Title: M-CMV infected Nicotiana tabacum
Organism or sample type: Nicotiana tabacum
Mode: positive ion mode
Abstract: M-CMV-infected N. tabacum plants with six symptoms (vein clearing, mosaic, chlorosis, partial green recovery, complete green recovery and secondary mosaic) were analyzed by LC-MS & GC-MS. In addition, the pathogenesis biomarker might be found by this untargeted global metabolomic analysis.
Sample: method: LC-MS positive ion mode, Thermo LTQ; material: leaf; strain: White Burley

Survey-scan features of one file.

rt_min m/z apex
4.82 441.3 1.2e4
4.82 387.4 1.2e4
4.82 382.3 1.2e4
4.82 916.2 1.1e4
4.82 926.5 1.1e4
4.82 925.3 9.9e3
4.82 669.4 9.5e3
4.83 315.4 4.5e4
4.83 934.3 1.5e4
4.83 937.2 1.4e4
4.83 965.6 1.4e4
4.83 970.9 1.3e4
4.83 504.5 1.3e4
4.83 905.5 1.2e4
4.83 967.9 1.1e4
4.83 975.0 1.1e4
4.83 383.3 1.1e4
4.83 740.7 9.4e3
4.83 794.0 9.3e3
4.83 595.5 8.5e3
4.83 643.2 8.4e3
4.83 957.5 8.3e3
4.84 958.6 1.4e4
4.84 961.6 1.1e4
4.84 803.5 8.2e3
4.84 951.6 8.1e3
4.85 240.2 3.6e4
4.85 509.3 2.0e4
4.85 505.5 2.0e4
4.85 991.3 1.5e4
4.85 272.3 1.4e4
4.85 882.1 1.2e4
4.85 268.3 4.4e4
4.85 273.3 1.7e4
4.85 367.4 1.4e4
4.85 464.3 9.8e3
4.85 486.6 9.5e3
4.85 436.3 9.2e3
4.85 456.3 9.1e3
4.85 773.7 9.0e3
4.86 531.6 1.1e4
4.87 588.3 4.2e4
4.87 334.4 1.6e4
4.87 445.3 1.2e4
4.87 973.9 1.1e4
4.87 138.1 1.0e4
4.87 463.4 9.8e3
4.87 993.5 9.7e3
4.87 537.5 8.9e3
4.87 956.6 8.7e3
4.87 915.7 8.2e3
4.87 363.4 2.1e4
4.87 189.1 1.4e4
4.87 358.2 9.0e3
4.87 477.4 9.0e3
4.87 576.2 8.8e3
4.87 407.3 8.1e3
4.88 450.3 3.5e4
4.88 905.9 2.4e4
4.88 455.4 2.0e4
4.88 122.2 1.6e4
4.88 541.4 1.5e4
4.88 259.2 1.0e4
4.88 559.7 9.0e3
4.88 690.6 8.3e3
4.89 299.2 1.5e4
4.89 540.6 1.5e4
4.89 938.6 1.2e4
4.89 194.3 1.2e4
4.89 407.5 9.1e3
4.89 935.0 8.1e3
4.89 521.6 1.1e4
4.89 904.5 1.0e4
4.90 331.2 4.0e4
4.90 353.4 3.0e4
4.90 216.3 1.5e4
4.90 523.2 9.4e3
4.90 396.3 9.2e3
4.90 731.6 8.7e3
4.91 575.4 1.1e4
4.91 462.2 1.0e4
4.91 365.4 9.8e3
4.92 523.6 1.5e4
4.92 462.7 9.4e3
4.92 223.2 3.5e4
4.92 286.5 2.8e4
4.92 542.2 2.8e4
4.92 322.3 2.3e4
4.92 524.3 1.6e4
4.93 883.1 1.4e4
4.93 569.3 1.3e4
4.93 570.5 1.1e4
4.93 408.4 9.9e3
4.93 733.7 8.8e3
4.94 529.6 3.2e4
4.94 195.1 2.8e4
4.95 455.4 4.5e4
4.95 450.3 3.5e4
4.95 388.1 3.4e4
4.95 780.5 2.6e4
4.95 418.3 2.5e4
4.95 507.3 2.3e4
4.95 423.4 1.6e4
4.95 778.5 1.4e4
4.95 357.2 1.1e4
4.95 896.1 1.0e4
4.95 425.5 1.0e4
4.95 308.3 9.4e3
4.95 511.4 9.3e3
4.95 630.6 9.1e3
4.95 522.4 9.0e3
4.95 417.4 9.0e3
4.95 421.4 8.3e3
4.95 313.3 4.5e4
4.95 375.5 2.9e4
4.95 387.5 2.2e4
4.95 682.8 2.1e4
4.95 738.9 1.9e4
4.95 537.2 1.3e4
4.95 718.8 1.1e4
4.95 688.6 8.2e3
4.96 213.2 3.4e4
4.96 247.3 3.0e4
4.96 372.3 2.8e4
4.96 611.2 2.5e4
4.96 602.4 2.5e4
4.96 387.2 2.5e4
4.96 999.7 2.4e4
4.96 555.5 2.3e4
4.96 373.4 1.9e4
4.96 936.3 1.5e4
4.96 607.6 1.5e4
4.96 794.3 1.3e4
4.96 439.5 1.3e4
4.96 686.2 1.2e4
4.96 384.4 9.4e3
4.96 486.5 9.1e3
4.96 599.6 4.7e4
4.96 277.4 2.7e4
4.96 739.7 2.1e4
4.96 734.4 1.8e4
4.96 368.3 1.8e4
4.96 589.3 1.3e4
4.96 593.4 1.2e4
4.96 643.1 9.4e3
4.96 475.5 9.0e3
4.96 616.5 8.8e3
4.96 613.4 8.7e3
4.96 578.7 8.3e3
4.96 653.7 8.2e3
4.96 296.3 8.1e3
4.97 401.4 2.9e4
4.97 547.6 2.7e4
4.97 919.8 1.4e4
4.97 588.2 1.2e4
4.97 908.0 1.0e4
4.97 645.5 1.0e4
4.97 389.3 9.4e3
4.97 807.8 9.1e3
4.97 935.4 8.7e3
4.97 469.5 8.3e3
4.98 617.6 2.4e4
4.98 887.8 1.9e4
4.98 242.3 1.5e4
4.98 525.4 1.3e4
4.98 615.6 1.0e4
4.98 485.5 9.4e3
4.99 569.5 1.3e4
4.99 584.6 1.3e4
4.99 332.2 1.0e4
4.99 605.7 9.9e3
4.99 610.3 8.1e3
4.99 399.4 8.1e3
4.99 502.1 4.0e4
4.99 507.5 3.1e4
4.99 235.2 2.6e4
4.99 342.3 1.5e4
4.99 879.8 1.3e4
4.99 298.3 1.2e4
4.99 564.6 9.4e3
4.99 364.4 9.2e3
4.99 929.8 8.4e3
5.00 873.4 1.2e4
5.00 612.3 1.1e4
5.00 268.4 8.5e3
5.01 998.0 2.6e4
5.01 994.6 1.8e4
5.01 633.6 1.3e4
5.01 627.7 1.1e4
5.01 812.5 1.1e4
5.02 461.5 1.8e4
5.02 457.4 1.4e4
5.02 628.2 1.4e4
5.02 978.5 1.3e4
5.03 266.2 1.9e4
5.03 188.1 1.5e4
5.03 826.1 1.2e4
5.03 244.1 5.0e4
5.03 340.3 3.3e4
5.03 815.7 2.2e4
